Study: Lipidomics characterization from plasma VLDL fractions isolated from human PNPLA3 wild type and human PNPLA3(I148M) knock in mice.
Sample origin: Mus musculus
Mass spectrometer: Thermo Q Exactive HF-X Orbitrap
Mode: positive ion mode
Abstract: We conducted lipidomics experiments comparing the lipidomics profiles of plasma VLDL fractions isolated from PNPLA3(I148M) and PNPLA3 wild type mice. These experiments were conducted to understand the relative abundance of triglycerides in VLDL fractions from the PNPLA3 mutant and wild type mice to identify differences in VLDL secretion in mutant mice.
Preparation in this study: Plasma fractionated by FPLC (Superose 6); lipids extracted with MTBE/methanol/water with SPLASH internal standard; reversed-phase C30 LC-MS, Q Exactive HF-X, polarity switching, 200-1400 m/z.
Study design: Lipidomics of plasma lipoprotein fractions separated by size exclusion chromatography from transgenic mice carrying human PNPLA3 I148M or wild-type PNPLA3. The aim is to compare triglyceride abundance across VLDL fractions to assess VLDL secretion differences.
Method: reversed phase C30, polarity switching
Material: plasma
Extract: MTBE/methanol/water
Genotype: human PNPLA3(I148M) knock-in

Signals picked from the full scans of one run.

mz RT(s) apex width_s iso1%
629.5034 280 3.2e5 20 -
650.4395 281 7.1e5 20 34
628.5001 283 9.8e5 19 -
482.3248 283 2.8e5 11 -
366.1396 284 1.7e5 72 -
481.3051 285 2.4e5 8 -
270.3155 285 2.0e5 10 -
584.4738 287 8.5e5 102 37
541.4510 290 2.9e5 197 -
723.6022 292 2.1e5 7 -
506.3601 293 6.2e5 11 46
524.5909 293 5.9e5 12 29
524.1425 293 3.9e5 13 108
568.4073 293 2.3e5 8 -
523.9263 293 2.1e5 9 -
562.3276 294 6.8e5 9 30
608.3244 294 4.9e5 9 -
523.9332 294 1.9e5 11 -
1069.7180 294 1.8e5 4 -
520.7827 294 1.8e5 9 -
543.3460 294 5.6e5 8 53
524.1512 294 5.4e5 8 28
224.9725 294 3.4e5 10 -
614.3399 294 2.9e5 9 -
592.3460 294 2.2e5 10 -
332.2046 294 2.0e5 5 -
266.1475 294 2.0e5 26 -
240.1148 294 1.9e5 11 -
739.5966 294 1.8e5 22 -
524.4589 295 3.9e5 10 -
524.2715 295 3.9e5 5 123
524.8092 295 2.0e5 12 80
262.2378 295 1.8e5 56 -
302.1759 296 1.9e5 7 -
609.3276 296 1.9e5 11 -
325.2713 297 3.8e5 11 -
497.3433 297 1.7e5 20 -
572.3692 301 2.3e5 8 -
374.3029 301 2.2e5 18 -
230.9888 304 4.1e5 6 -
376.3186 304 2.8e5 15 -
233.0545 304 2.6e5 9 -
283.0803 304 2.2e5 30 -
457.3052 304 8.9e5 9 27
397.2359 304 4.0e5 10 25
205.0596 304 3.1e5 8 -
465.2233 304 1.8e5 6 -
408.3686 305 4.7e5 229 -
262.1132 305 2.7e5 137 -
436.3422 305 1.9e5 8 -
406.3294 306 3.6e5 25 -
364.3422 312 2.9e5 28 -
344.0471 319 1.9e5 305 -
774.5950 330 3.2e5 12 39
730.5685 333 4.2e5 11 45
686.5421 338 4.6e5 11 44
538.3875 339 1.0e6 18 31
642.5159 343 4.8e5 10 39
508.3769 345 2.2e5 12 26
598.4897 348 3.1e5 11 38
554.4635 354 2.1e5 11 32
564.4478 356 1.9e5 6 -
510.4369 360 1.8e5 11 29
520.4216 362 1.8e5 8 43
339.2872 365 7.5e5 8 23
628.1957 365 4.3e5 16 57
466.4109 366 2.0e5 9 -
317.3052 367 2.2e5 8 -
468.3454 371 2.8e5 8 30
255.1064 371 2.6e5 81 -
422.3842 373 1.9e5 10 -
328.3210 381 5.7e5 8 24
233.0785 388 4.7e5 468 -
739.6002 389 2.1e5 15 -
435.2997 390 1.9e5 7 -
244.1909 391 5.7e5 132 -
433.3052 391 4.9e5 8 -
229.1993 391 3.2e5 105 -
266.1729 391 2.8e5 19 -
315.1226 391 2.7e5 19 -
373.2358 391 2.6e5 9 -
250.1779 392 7.8e5 26 -
226.1803 392 7.7e5 99 -
474.3906 392 7.4e5 19 -
288.2533 392 5.1e5 19 19
232.9843 392 4.4e5 5 -
282.2792 392 4.4e5 49 22
717.6133 392 4.3e5 17 35
336.3259 392 3.3e5 29 -
392.3132 392 3.3e5 16 -
303.1801 392 2.6e5 18 -
407.3333 392 2.4e5 18 -
339.1392 392 2.1e5 19 -
270.2428 392 2.1e5 52 -
420.3324 392 1.9e5 67 -
472.4116 392 1.9e5 18 -
430.3643 393 4.7e5 20 27
431.3846 393 3.2e5 49 -
365.1361 395 9.4e5 314 25
443.1833 395 2.1e5 21 -
341.3528 396 4.1e5 7 21
393.2985 396 3.2e5 12 -
310.3104 396 2.1e5 8 -
279.1585 396 1.8e5 46 -
360.1806 398 5.1e5 24 25
479.3487 398 2.9e5 27 -
271.2268 398 2.6e5 52 -
459.3206 399 1.0e6 7 27
436.3421 399 4.4e5 18 -
269.0648 399 3.7e5 18 -
209.1538 399 3.4e5 63 -
467.2394 399 3.2e5 5 -
374.3029 399 3.0e5 18 -
517.2569 399 3.0e5 19 -
310.2354 399 2.1e5 18 -
551.2412 399 2.1e5 18 -
205.0596 400 5.9e5 7 -
552.4031 400 5.8e5 14 38
352.3210 400 5.6e5 37 -
232.9842 400 5.6e5 5 -
384.3473 400 4.8e5 45 23
376.3187 400 4.7e5 19 -
665.5976 400 4.0e5 9 -
354.3368 400 3.8e5 19 -
233.0544 400 3.8e5 8 -
350.2666 400 3.8e5 21 -
409.3122 400 3.7e5 19 -
343.1544 400 3.2e5 21 32
302.3054 400 2.5e5 31 -
207.0550 400 2.5e5 6 -
475.3939 400 2.4e5 17 -
512.3017 400 2.1e5 15 -
255.0855 400 2.0e5 19 -
645.4985 400 1.9e5 69 -
231.9865 400 1.8e5 4 -
718.6471 401 1.0e6 49 48
746.6753 401 1.0e6 9 66
406.3294 401 8.1e5 18 -
436.3583 401 5.5e5 78 -
678.4711 401 5.0e5 10 35
683.6096 401 4.5e5 48 57
399.2516 401 4.5e5 7 -
283.0803 401 2.8e5 22 -
760.6953 401 2.4e5 6 -
281.1222 401 2.1e5 18 -
227.0631 401 2.1e5 15 -
251.0651 401 2.0e5 8 -
716.6309 401 1.9e5 13 -
761.6922 402 4.7e5 9 54
786.6874 402 2.5e5 9 -
331.1125 402 2.2e5 31 -
785.6885 402 2.1e5 8 -
771.6731 402 2.0e5 8 -
436.4000 402 1.8e5 11 -
468.3900 402 7.4e5 189 -
739.5740 402 4.8e5 45 50
759.6737 402 3.9e5 6 -
875.7573 402 2.7e5 9 65
760.6668 403 3.4e5 43 -
392.3735 405 3.6e5 8 -
375.3470 405 2.9e5 7 -
397.3290 408 2.5e5 8 -
363.3105 408 1.8e5 206 -
435.3221 408 1.7e5 14 -
512.4164 409 6.8e5 354 34
336.3109 409 3.5e5 313 -
803.5440 409 1.8e5 6 -
454.2929 410 4.8e5 22 30
556.4426 411 7.0e5 265 -
483.4090 411 4.7e5 162 -
601.4722 411 2.5e5 235 -
429.2405 411 2.3e5 24 -
319.2843 411 1.9e5 122 -
747.5667 411 1.9e5 54 -
540.4477 412 7.9e5 199 -
452.3949 412 6.5e5 198 28
310.3104 413 2.0e5 12 -
420.3684 413 1.8e5 94 -
469.3934 414 2.1e5 149 -
371.3157 417 7.3e5 6 23
388.3422 417 4.0e5 6 -
439.3827 418 3.5e5 181 -
578.4188 419 5.9e5 8 34
538.4680 419 2.5e5 8 -
255.1063 422 2.9e5 96 -
425.2874 422 2.0e5 47 -
350.3265 424 7.8e5 429 -
494.4422 427 2.9e5 9 -
722.5896 433 3.8e5 111 -
369.3513 433 2.5e5 7 -
433.3891 433 4.4e5 8 22
450.4157 434 8.4e5 8 28
455.3724 434 1.9e5 11 -
721.5860 439 7.2e5 112 -
703.2151 443 4.2e5 8 -
725.6880 443 3.6e5 48 -
679.6359 443 3.6e5 50 42
704.2127 443 3.3e5 9 41
596.5100 443 3.1e5 6 -
702.2146 444 5.6e5 9 -
552.4839 453 3.0e5 11 39
666.6020 457 1.8e5 30 -
312.3259 458 4.4e5 6 25
508.4577 459 8.6e5 9 36
364.3572 459 2.9e5 7 -
242.0349 460 4.4e5 4 -
261.0659 460 4.2e5 7 -
256.0869 460 1.8e5 13 -
470.4207 463 3.0e5 21 31
492.4028 463 2.2e5 18 -
564.4393 467 2.4e5 11 -
395.3136 471 3.3e5 6 -
538.4236 472 5.3e5 11 39
610.5258 475 1.9e5 10 -
364.3570 476 2.6e5 10 -
566.4996 484 6.1e5 10 31
496.3761 486 2.5e5 7 -
360.3237 494 4.6e5 89 26
312.3260 495 2.8e5 7 -
751.6334 502 6.4e5 10 57
285.1309 502 5.2e5 48 -
726.6116 502 3.4e5 9 -
443.1833 502 2.1e5 21 -
422.3418 502 8.4e5 40 34
461.3365 502 5.9e5 6 25
230.9888 502 4.9e5 4 -
769.7147 502 2.7e5 8 50
401.2673 502 2.6e5 5 -
492.4031 502 2.6e5 7 -
303.1800 502 2.4e5 13 -
517.2570 502 2.4e5 8 -
786.6867 502 2.3e5 9 -
392.3136 502 2.2e5 9 -
415.2115 502 2.0e5 8 -
233.0543 502 2.0e5 7 -
232.9842 502 1.8e5 4 -
729.6513 503 8.1e5 20 58
761.6922 503 5.0e5 6 49
759.6735 503 4.0e5 9 -
875.7570 503 3.8e5 7 48
236.1870 503 3.1e5 34 -
254.0942 503 2.9e5 12 -
709.6826 503 2.9e5 7 44
205.0596 503 2.4e5 6 -
215.0792 503 2.3e5 287 -
785.6885 503 2.2e5 7 -
771.6733 503 2.2e5 5 48
437.3610 503 2.1e5 40 -
817.7166 503 1.8e5 6 -
760.6672 504 3.6e5 11 -
740.5759 504 2.7e5 9 -
288.9220 504 2.3e5 144 -
726.6907 504 2.1e5 10 -
441.2980 504 2.1e5 54 -
624.5415 506 2.8e5 10 -
277.0695 507 2.3e5 27 -
746.6774 508 2.5e5 14 -
776.2333 514 4.2e5 9 -
777.2343 515 3.5e5 7 -
778.2327 515 3.1e5 9 38
790.5555 518 2.6e5 17 44
606.4498 521 5.4e5 12 35
781.5767 522 4.3e5 9 49
673.5292 527 2.0e5 13 -
462.2675 528 5.4e5 7 28
540.3360 528 4.4e5 7 31
760.5149 528 2.3e5 6 54
738.5346 529 6.5e5 7 38
781.5766 544 1.8e5 6 -
366.3731 559 4.2e5 6 25
466.5351 579 6.2e5 6 32
447.3455 579 1.9e5 53 -
255.1064 588 4.2e5 165 -
850.2524 590 3.5e5 6 71
322.2530 594 3.2e5 7 -
594.4503 595 3.1e5 12 48
362.1510 596 3.1e5 365 -
566.4553 596 1.8e5 12 -
717.5555 597 3.0e5 11 47
828.5552 599 3.7e5 17 65
394.3516 600 1.2e6 357 36
658.5971 611 1.2e6 39 -
211.1330 611 4.7e5 429 -
878.5709 612 5.2e5 9 54
205.1296 612 4.6e5 219 -
674.6205 614 3.9e5 35 47
241.1660 615 2.5e5 262 -
638.6285 616 3.4e5 33 -
681.5828 616 1.9e5 37 -
675.5447 618 1.1e6 11 45
639.5832 618 1.9e5 41 -
680.5790 619 8.1e5 39 -
754.5395 619 5.0e5 17 49
322.2530 619 2.0e5 14 -
234.0974 620 5.8e5 429 -
637.6251 624 6.6e5 39 -
772.5497 624 5.4e5 10 56
801.5995 628 6.7e5 10 53
608.4660 628 1.8e5 14 -
498.2891 632 2.6e5 7 -
783.5947 633 5.7e5 7 55
705.5550 633 3.3e5 10 57
480.2787 633 2.9e5 7 34
659.6047 634 6.8e5 41 37
723.5430 634 3.1e5 10 -
826.5369 634 2.0e5 9 -
229.1660 634 1.8e5 114 -
775.5751 635 2.9e5 9 -
235.1302 635 2.0e5 185 -
213.1347 636 5.6e5 434 -
209.1009 641 4.8e5 181 -
306.2720 644 2.4e5 284 -
684.6130 645 3.5e5 41 -
299.1100 646 4.5e5 321 -
706.5946 646 2.3e5 65 -
874.5582 648 2.6e5 9 -
303.1177 651 5.0e5 248 -
762.5080 652 2.8e5 7 53
812.5236 652 1.9e5 8 53
801.5992 655 8.0e5 10 58
683.6096 656 6.7e5 48 -
705.5912 656 4.5e5 62 -
341.2663 656 2.2e5 215 -
802.5371 657 2.2e5 11 64
217.1048 657 9.5e5 319 -
852.5524 657 3.2e5 11 63
774.5655 659 9.3e5 10 57
493.4733 659 6.4e5 257 -
313.1983 660 1.8e5 151 -
727.5760 662 4.9e5 11 42
202.1300 663 7.8e5 529 -
251.1502 663 2.7e5 295 -
900.5609 664 6.5e5 7 42
924.2711 664 2.5e5 7 94
623.5043 664 1.9e5 7 -
213.0871 665 2.4e5 529 -
281.1973 670 3.0e5 222 -
241.2024 670 2.9e5 254 -
778.5372 671 9.8e5 18 38
323.2985 671 3.3e5 347 -
275.1235 671 2.1e5 89 -
325.1984 672 1.8e5 129 -
721.5865 673 7.7e5 40 -
756.6352 673 2.4e5 19 -
223.1188 673 1.9e5 282 -
207.1242 674 2.6e5 290 -
243.1564 674 2.1e5 196 -
276.1069 674 2.1e5 227 -
240.1149 675 2.7e5 224 -
738.5081 675 1.9e5 7 -
788.5240 676 4.3e5 8 57
722.5905 676 3.9e5 21 -
315.1776 676 2.5e5 241 -
237.0962 676 2.0e5 163 -
325.1618 676 2.0e5 259 -
206.1035 677 4.2e5 429 -
283.1757 677 2.8e5 530 -
226.1913 677 2.0e5 204 -
344.1762 677 2.0e5 118 -
283.2246 677 1.9e5 239 -
209.1398 678 4.4e5 329 -
227.1140 678 4.2e5 340 -
201.6379 678 4.0e5 11 -
705.6394 678 3.8e5 67 -
293.2335 678 2.7e5 244 -
201.8888 678 2.2e5 10 -
446.3716 678 1.9e5 71 -
828.5523 679 8.7e5 10 -
201.6440 679 3.0e5 10 -
203.1392 679 2.2e5 230 -
277.1408 679 2.1e5 252 -
856.5863 680 6.4e5 12 52
806.6589 680 2.9e5 11 53
494.4767 680 2.7e5 233 -
734.5792 680 4.0e5 8 47
806.6414 680 2.2e5 5 -
388.2544 680 1.8e5 229 -
829.5554 681 4.7e5 11 -
454.3744 681 4.5e5 356 -
279.2544 681 3.6e5 317 -
221.1399 681 3.1e5 261 -
477.4785 681 2.2e5 145 -
281.1357 682 2.7e5 341 -
223.1554 684 5.9e5 323 -
760.6677 684 4.2e5 33 -
253.1275 684 2.3e5 249 -
244.1657 684 1.7e5 71 -
833.5892 685 3.8e5 13 -
299.1826 685 3.7e5 278 -
272.1550 685 2.3e5 45 -
726.6119 685 2.2e5 25 -
947.5987 686 3.4e5 8 65
764.5598 686 2.0e5 11 72
311.1827 686 1.8e5 179 -
719.5713 687 1.1e6 9 49
881.5162 687 8.7e5 7 43
521.5048 687 5.8e5 210 -
517.2569 687 2.5e5 26 -
802.5370 688 3.8e5 9 48
310.2352 688 2.0e5 42 -
